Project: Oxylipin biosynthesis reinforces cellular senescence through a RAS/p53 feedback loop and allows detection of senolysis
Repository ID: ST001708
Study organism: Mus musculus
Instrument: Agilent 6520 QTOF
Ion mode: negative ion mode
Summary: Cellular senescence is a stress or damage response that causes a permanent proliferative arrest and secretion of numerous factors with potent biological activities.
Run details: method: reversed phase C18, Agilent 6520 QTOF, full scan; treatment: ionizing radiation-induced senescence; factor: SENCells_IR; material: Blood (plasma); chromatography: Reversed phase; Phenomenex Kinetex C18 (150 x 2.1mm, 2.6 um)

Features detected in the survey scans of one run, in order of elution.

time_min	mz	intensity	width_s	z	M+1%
21.60	153.055	8.6e2	33	-	-
21.62	217.002	1.1e3	42	-	-
21.62	469.278	9.3e2	11	-	-
21.62	517.196	8.4e2	12	-	-
21.63	195.140	9.7e2	10	-	-
21.63	157.083	9.0e2	10	-	-
21.65	111.079	9.3e2	61	-	-
21.67	533.294	1.5e3	10	1	41
21.67	229.174	1.3e3	16	-	-
21.67	200.122	1.1e3	9	-	-
21.67	828.525	1.0e3	52	-	-
21.67	341.247	1.0e3	9	-	-
21.67	249.965	9.5e2	21	-	-
21.67	776.546	8.4e2	18	-	-
21.68	766.537	1.5e3	41	-	-
21.68	765.528	1.2e3	9	-	-
21.68	227.185	9.8e2	9	-	-
21.70	284.933	1.1e3	38	-	-
21.70	1122.018	1.0e3	153	-	-
21.72	768.864	1.1e3	86	-	-
21.72	498.918	1.1e3	23	-	-
21.72	760.532	7.5e2	8	-	-
21.75	141.089	1.2e3	12	-	-
21.75	84.014	7.7e2	10	-	-
21.77	378.916	1.3e3	9	-	-
21.77	865.579	1.2e3	12	-	-
21.77	789.555	1.0e3	11	-	-
21.77	685.370	7.8e2	11	-	-
21.78	891.582	1.4e3	19	-	-
21.78	101.004	9.7e2	23	-	-
21.82	749.525	1.8e3	10	-	-
21.82	841.562	1.1e3	28	-	-
21.82	776.555	9.4e2	8	-	-
21.82	321.172	8.5e2	8	-	-
21.82	983.019	8.4e2	35	-	-
21.83	939.536	1.1e3	35	-	-
21.83	385.238	8.0e2	10	-	-
21.87	681.298	2.2e3	15	-	-
21.87	425.320	1.2e3	10	-	-
21.87	672.273	1.2e3	30	-	-
21.87	903.539	8.4e2	12	-	-
21.88	197.147	1.0e3	11	-	-
21.92	815.556	1.8e3	25	-	-
21.92	213.149	1.8e3	21	-	-
21.92	776.547	1.6e3	10	-	-
21.92	673.268	1.5e3	34	-	-
21.92	492.359	1.0e3	25	-	-
21.92	940.535	9.1e2	17	-	-
21.92	601.289	8.8e2	12	-	-
21.92	750.296	8.7e2	27	-	-
21.92	831.501	8.0e2	12	-	-
21.94	268.235	1.3e3	20	-	-
21.94	297.239	1.2e3	17	-	-
21.94	141.091	1.1e3	9	-	-
21.95	174.968	1.0e3	61	-	-
21.95	143.037	9.0e2	5	-	-
21.97	229.171	1.1e3	10	-	-
21.99	195.136	1.3e3	22	-	-
21.99	891.585	1.3e3	16	-	-
21.99	127.072	1.1e3	10	-	-
22.00	143.067	1.0e3	22	-	-
22.00	170.944	7.6e2	42	-	-
22.02	378.921	1.3e3	31	-	-
22.02	1036.999	9.7e2	9	-	-
22.02	423.312	9.6e2	16	-	-
22.02	375.296	9.2e2	10	-	-
22.02	854.534	9.1e2	33	-	-
22.05	381.333	1.5e3	13	-	-
22.09	284.930	1.2e3	23	-	-
22.09	715.505	8.1e2	6	-	-
22.10	145.052	1.1e3	22	-	-
22.12	866.584	1.1e3	7	-	-
22.12	903.516	7.8e2	10	-	-
22.14	268.237	1.3e3	18	-	-
22.17	749.291	1.8e3	15	-	-
22.17	257.172	1.7e3	28	-	-
22.17	386.325	1.4e3	27	-	-
22.17	553.368	1.1e3	7	-	-
22.17	966.003	9.0e2	26	-	-
22.17	739.445	8.4e2	11	-	-
22.17	682.307	8.3e2	14	-	-
22.20	116.972	1.0e3	30	-	-
22.20	179.108	8.2e2	18	-	-
22.22	200.120	1.6e3	22	-	-
22.22	465.008	1.2e3	52	-	-
22.22	892.550	8.8e2	17	-	-
22.22	423.321	8.7e2	6	-	-
22.22	467.312	7.9e2	6	-	-
22.22	828.526	7.7e2	21	-	-
22.24	279.232	1.3e3	10	-	-
22.24	864.574	9.7e2	23	-	-
22.26	171.102	1.2e3	16	-	-
22.26	728.527	1.1e3	7	-	-
22.27	891.550	1.6e3	22	-	-
22.27	498.917	1.5e3	6	-	-
22.27	854.523	9.4e2	12	-	-
22.29	253.207	1.2e3	9	-	-
22.31	157.085	1.6e3	10	-	-
22.31	535.489	1.4e3	12	-	-
22.31	143.104	1.1e3	22	-	-
22.32	463.011	1.7e3	45	-	-
22.32	802.556	1.6e3	29	-	-
22.32	427.054	1.3e3	27	-	-
22.32	489.306	1.2e3	9	-	-
22.32	685.471	1.2e3	11	-	-
22.32	457.079	1.2e3	15	-	-
22.32	795.530	1.1e3	11	-	-
22.34	269.242	1.4e3	11	-	-
22.34	284.930	1.0e3	15	-	-
22.34	306.251	1.0e3	10	-	-
22.36	641.568	2.2e3	38	-	-
22.36	111.079	1.6e3	77	-	-
22.36	1055.949	1.6e3	71	-	-
22.36	131.071	1.2e3	12	-	-
22.36	163.111	9.2e2	10	-	-
22.36	307.262	8.5e2	8	-	-
22.36	190.945	8.3e2	26	-	-
22.37	701.592	2.2e3	27	-	-
22.37	375.294	2.1e3	6	-	-
22.37	822.446	2.0e3	39	-	-
22.37	648.479	1.8e3	52	-	-
22.37	425.314	1.6e3	16	-	-
22.37	382.337	1.4e3	20	-	-
22.37	390.305	1.3e3	24	-	-
22.37	775.553	1.1e3	20	-	-
22.37	427.273	1.1e3	21	-	-
22.37	825.514	9.4e2	11	-	-
22.37	430.329	9.2e2	7	-	-
22.39	409.325	1.5e3	7	-	-
22.39	197.154	9.3e2	11	-	-
22.41	159.066	1.3e3	22	-	-
22.41	81.036	1.3e3	7	-	-
22.41	1056.947	8.0e2	27	-	-
22.42	429.051	1.6e3	21	-	-
22.42	378.916	1.5e3	17	-	-
22.42	439.334	1.4e3	8	-	-
22.42	293.178	1.4e3	10	-	-
22.42	815.543	1.2e3	26	-	-
22.42	789.546	1.2e3	39	-	-
22.42	846.540	1.2e3	20	-	-
22.42	402.990	9.9e2	12	-	-
22.42	467.317	8.5e2	15	-	-
22.42	820.535	8.4e2	14	-	-
22.44	508.471	2.1e3	44	-	-
22.44	433.327	7.6e2	12	-	-
22.46	409.316	1.6e3	5	-	-
22.46	642.574	1.5e3	48	-	-
22.46	133.053	1.0e3	14	-	-
22.47	788.541	1.9e3	66	-	-
22.47	257.168	1.7e3	12	-	-
22.47	455.305	1.4e3	13	-	-
22.47	885.540	1.3e3	6	-	-
22.47	653.411	1.3e3	15	-	-
22.47	241.137	1.2e3	9	-	-
22.47	371.215	1.1e3	13	-	-
22.47	818.521	1.0e3	18	-	-
22.47	611.420	9.1e2	9	-	-
22.47	367.253	8.9e2	7	-	-
22.49	213.144	1.9e3	20	-	-
22.49	151.108	9.0e2	10	-	-
22.51	1055.940	1.5e3	39	-	-
22.51	167.105	1.1e3	29	-	-
22.51	741.528	1.0e3	7	-	-
22.51	715.513	8.9e2	33	-	-
22.52	812.542	1.6e3	104	-	-
22.52	802.550	1.5e3	22	-	-
22.52	269.143	1.2e3	15	-	-
22.52	837.553	9.4e2	4	-	-
22.52	857.557	9.2e2	9	-	-
22.54	279.228	1.2e3	11	-	-
22.54	93.033	8.1e2	39	-	-
22.56	425.330	9.6e2	11	-	-
22.56	184.178	9.0e2	36	-	-
22.56	84.015	8.6e2	12	-	-
22.57	790.725	1.6e3	39	-	-
22.57	702.595	1.3e3	39	-	-
22.57	523.397	1.3e3	9	-	-
22.57	273.136	1.0e3	13	-	-
22.57	771.480	9.5e2	11	-	-
22.57	770.863	8.6e2	32	-	-
22.59	169.087	2.1e3	26	-	-
22.59	167.070	1.3e3	11	-	-
22.61	155.104	1.8e3	7	-	-
22.61	139.108	1.6e3	45	-	-
22.61	179.108	1.4e3	23	-	-
22.61	185.082	9.9e2	23	-	-
22.61	183.067	9.3e2	14	-	-
22.61	167.140	8.6e2	36	-	-
22.61	163.108	7.9e2	14	-	-
22.63	788.532	1.8e3	11	-	-
22.63	820.548	1.3e3	38	-	-
22.63	1036.993	1.3e3	40	-	-
22.63	553.365	1.2e3	10	-	-
22.63	813.542	1.2e3	18	-	-
22.63	241.215	8.7e2	8	-	-
22.63	883.522	8.0e2	9	-	-
22.64	157.085	1.7e3	19	-	-
22.64	403.283	1.5e3	14	-	-
22.64	519.349	1.1e3	12	-	-
22.64	377.296	8.3e2	11	-	-
22.64	741.511	7.9e2	9	-	-
22.66	727.587	1.8e3	92	-	-
22.68	517.333	2.1e3	18	-	-
22.68	794.533	1.9e3	35	-	-
22.68	321.174	1.6e3	32	-	-
22.68	737.515	1.4e3	8	-	-
22.68	409.323	1.3e3	9	-	-
22.68	671.412	1.3e3	10	-	-
22.68	585.521	1.2e3	18	-	-
22.68	555.374	1.2e3	6	-	-
22.68	515.301	1.1e3	8	-	-
22.68	837.522	1.0e3	11	-	-
22.68	313.199	1.0e3	6	-	-
22.68	777.532	9.3e2	10	-	-
22.68	271.141	7.9e2	15	-	-
22.68	391.307	7.6e2	8	-	-
22.69	159.067	1.2e3	8	-	-
22.69	793.553	7.6e2	10	-	-
22.71	535.474	2.1e3	12	-	-
22.71	257.172	2.0e3	10	-	-
22.71	519.361	1.1e3	10	-	-
22.71	451.341	9.6e2	16	-	-
22.71	821.556	9.2e2	25	-	-
22.73	669.430	1.7e3	19	-	-
22.73	419.323	1.5e3	9	-	-
22.73	392.211	1.5e3	36	-	-
22.73	200.120	1.5e3	22	-	-
22.73	795.537	1.3e3	33	-	-
22.73	776.541	1.2e3	60	-	-
22.73	457.302	1.1e3	9	-	-
22.73	760.528	1.1e3	38	-	-
22.73	171.098	1.1e3	9	-	-
22.73	791.729	1.0e3	15	-	-
22.73	518.335	9.3e2	18	-	-
22.73	887.542	9.3e2	14	-	-
22.73	983.021	7.8e2	16	-	-
22.74	195.138	1.6e3	11	-	-
22.74	258.241	1.5e3	37	-	-
22.74	750.536	1.1e3	45	-	-
22.74	125.024	8.5e2	66	-	-
22.74	891.582	8.0e2	9	-	-
22.76	211.129	1.2e3	8	-	-
22.76	796.524	7.8e2	36	-	-
22.78	925.113	1.9e3	36	-	-
22.78	378.918	1.3e3	25	-	-
22.78	781.523	1.1e3	10	-	-
22.78	828.535	8.8e2	11	-	-
22.78	836.545	8.2e2	23	-	-
22.79	157.050	1.3e3	38	-	-
22.81	535.465	1.8e3	7	-	-
22.81	317.247	9.8e2	19	-	-
22.81	709.943	9.5e2	76	-	-
22.81	149.096	7.9e2	19	-	-
22.83	813.511	1.4e3	18	-	-
22.83	241.146	1.2e3	14	-	-
22.83	569.375	1.1e3	17	-	-
22.84	81.036	1.2e3	12	-	-
22.86	489.325	1.8e3	45	-	-
22.86	133.053	1.4e3	47	-	-
22.86	159.066	1.3e3	32	-	-
22.86	195.130	1.3e3	10	-	-
22.86	741.527	8.7e2	17	-	-
22.86	173.080	8.5e2	5	-	-
22.88	229.174	2.0e3	26	-	-
22.88	249.964	1.8e3	18	-	-
22.88	363.255	1.2e3	9	-	-
22.88	1036.775	1.0e3	6	-	-
22.88	332.267	9.7e2	11	-	-
22.88	688.494	9.1e2	9	-	-
22.88	553.389	8.3e2	8	-	-
22.88	702.508	8.0e2	17	-	-
22.88	155.976	7.5e2	40	-	-
22.89	199.164	2.3e3	9	-	-
22.89	257.169	1.9e3	15	-	-
22.89	213.145	1.9e3	7	-	-
22.89	409.323	1.6e3	17	-	-
22.89	211.130	1.4e3	7	-	-
22.89	167.104	1.3e3	33	-	-
22.89	121.065	1.0e3	27	-	-
22.89	185.081	9.9e2	11	-	-
22.89	151.076	9.8e2	13	-	-
22.89	169.158	8.7e2	8	-	-
22.91	143.069	1.4e3	51	-	-
22.91	171.066	1.4e3	19	-	-
22.93	788.538	2.0e3	16	-	-
22.93	787.467	1.8e3	16	-	-
22.93	555.371	1.2e3	7	-	-
22.93	581.397	9.2e2	6	-	-
22.93	247.118	8.9e2	10	-	-
22.95	965.597	1.3e3	32	-	-
22.95	167.070	1.1e3	9	-	-
22.95	197.151	1.0e3	12	-	-
22.96	692.514	1.9e3	40	1	44
22.96	125.095	1.8e3	15	-	-
22.96	303.232	1.3e3	10	-	-
22.96	740.521	1.2e3	59	-	-
22.96	165.126	1.1e3	23	-	-
22.96	174.966	9.2e2	21	-	-
22.98	297.231	1.7e3	12	-	-
22.98	390.303	1.1e3	12	-	-
22.98	341.234	1.1e3	14	-	-
22.98	810.525	8.4e2	8	-	-
23.00	508.467	1.0e3	11	-	-
23.00	367.270	8.4e2	14	-	-
23.00	441.304	7.9e2	6	-	-
23.01	211.165	1.1e3	9	-	-
23.01	243.147	9.4e2	13	-	-
23.01	181.085	7.7e2	14	-	-
23.03	425.309	1.5e3	11	-	-
23.03	818.515	1.3e3	15	-	-
23.03	1042.760	8.6e2	9	-	-
23.06	169.084	1.9e3	12	-	-
23.06	792.552	1.6e3	45	-	-
23.06	190.945	1.0e3	23	-	-
23.06	775.542	8.6e2	32	-	-
23.06	549.419	8.5e2	14	-	-
23.08	637.455	2.2e3	7	-	-
23.08	648.480	2.1e3	24	-	-
23.08	473.307	1.9e3	27	-	-
23.08	585.359	1.4e3	14	-	-
23.08	740.505	1.2e3	9	-	-
23.08	820.538	1.1e3	25	-	-
23.08	443.316	9.7e2	10	-	-
23.08	915.546	9.7e2	14	-	-
23.08	696.317	9.0e2	13	-	-
23.08	962.757	7.9e2	9	-	-
23.08	421.326	7.5e2	7	-	-
23.10	139.110	1.5e3	10	-	-
23.10	211.130	1.4e3	19	-	-
23.10	143.106	1.1e3	16	-	-
23.10	533.986	9.9e2	36	-	-
23.10	551.408	8.3e2	17	-	-
23.11	1112.985	1.1e3	201	-	-
23.11	167.071	9.8e2	5	-	-
23.13	695.322	2.1e3	9	-	-
23.13	865.526	1.5e3	27	-	-
23.13	986.775	1.2e3	46	-	-
23.13	866.570	1.1e3	26	-	-
23.13	616.545	1.0e3	12	-	-
23.13	413.229	9.9e2	11	-	-
23.13	702.592	9.3e2	48	-	-
23.13	273.139	8.9e2	6	-	-
23.13	259.136	7.5e2	5	-	-
23.15	213.145	1.8e3	6	-	-
23.15	409.324	1.1e3	8	-	-
23.15	153.055	1.0e3	11	-	-
23.15	537.407	8.6e2	11	-	-
23.15	521.373	8.3e2	9	-	-
23.15	655.429	7.7e2	12	-	-
23.16	143.069	1.5e3	7	-	-
23.16	211.165	8.1e2	8	-	-
23.18	498.915	1.4e3	14	-	-
23.18	200.119	1.3e3	11	-	-
23.18	371.207	1.3e3	14	-	-
23.18	709.453	1.2e3	13	-	-
23.18	491.354	9.9e2	16	-	-
23.18	987.778	9.6e2	34	-	-
23.18	805.488	9.3e2	14	-	-
23.20	317.246	1.0e3	18	-	-
23.20	813.535	9.0e2	8	-	-
23.20	169.156	8.5e2	12	-	-
23.20	793.551	8.2e2	9	-	-
23.21	171.100	1.6e3	12	-	-
23.21	521.392	8.1e2	10	-	-
23.23	378.921	1.7e3	8	-	-
23.23	711.450	1.3e3	17	-	-
23.23	509.410	1.3e3	12	-	-
23.23	653.438	1.2e3	21	-	-
23.23	439.324	1.0e3	6	-	-
23.23	803.503	9.0e2	12	-	-
23.27	221.154	1.9e3	42	-	-
23.27	93.034	1.1e3	21	-	-
23.27	159.069	1.1e3	14	-	-
23.27	659.506	9.8e2	12	-	-
23.27	167.141	8.4e2	11	-	-
23.27	794.544	7.9e2	24	-	-
23.27	525.408	7.6e2	8	-	-
23.28	241.140	1.8e3	10	-	-
23.28	768.865	1.2e3	129	-	-
23.28	797.522	1.2e3	8	-	-
23.28	539.386	1.1e3	10	-	-
23.30	642.573	9.8e2	22	-	-
23.32	692.511	2.1e3	25	-	-
23.32	1112.982	1.1e3	15	-	-
23.32	475.326	1.0e3	29	-	-
23.32	116.972	9.7e2	29	-	-
23.32	179.141	8.4e2	20	-	-
23.33	789.534	1.1e3	13	-	-
23.33	585.484	1.1e3	21	-	-
23.33	390.305	9.2e2	18	-	-
23.35	133.051	9.9e2	6	-	-
23.35	495.396	8.2e2	11	-	-
23.37	1055.946	1.8e3	57	-	-
23.37	167.072	1.5e3	55	-	-
23.37	211.135	1.4e3	7	-	-
23.37	305.248	1.2e3	8	-	-
23.38	822.445	1.6e3	18	-	-
23.38	325.226	1.4e3	9	-	-
23.38	583.402	1.1e3	7	-	-
23.38	915.557	9.5e2	11	-	-
